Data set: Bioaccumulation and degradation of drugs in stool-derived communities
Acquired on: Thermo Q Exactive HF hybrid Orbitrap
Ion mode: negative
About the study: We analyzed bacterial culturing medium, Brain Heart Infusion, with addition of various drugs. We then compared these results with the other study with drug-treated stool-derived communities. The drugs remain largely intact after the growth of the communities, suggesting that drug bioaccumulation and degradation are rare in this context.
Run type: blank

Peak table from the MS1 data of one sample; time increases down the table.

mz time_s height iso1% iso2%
130.957 133 1.1e5 - -
134.894 133 1.0e5 - -
220.797 133 9.8e4 - -
177.912 133 8.3e4 - -
222.842 133 7.9e4 - -
239.852 133 6.4e4 - -
163.846 133 6.1e4 - -
211.874 133 5.2e4 - -
96.969 134 2.4e5 - -
181.837 134 2.3e5 - -
297.869 134 2.1e5 - -
96.921 134 2.0e5 - -
125.872 134 2.0e5 - -
209.833 134 2.0e5 - -
152.883 134 1.9e5 - -
70.945 134 1.9e5 - -
154.927 134 1.7e5 - -
223.029 134 1.7e5 - -
203.799 134 1.7e5 - -
172.842 134 1.6e5 - -
155.865 134 1.5e5 - -
199.855 134 1.4e5 - -
199.752 134 1.3e5 - -
223.900 134 1.0e5 - -
346.671 134 9.3e4 - -
246.913 134 8.6e4 - -
168.857 134 8.4e4 - -
273.827 134 7.7e4 - -
168.832 134 7.4e4 - -
63.955 134 7.2e4 - -
80.974 134 6.6e4 - -
182.871 134 6.3e4 - -
218.800 134 6.2e4 - -
183.834 134 5.8e4 - -
123.008 134 5.0e4 - -
150.001 134 3.6e4 - -
111.019 134 2.1e5 - -
164.796 134 1.4e5 - -
150.886 134 1.4e5 - -
263.889 134 1.3e5 - -
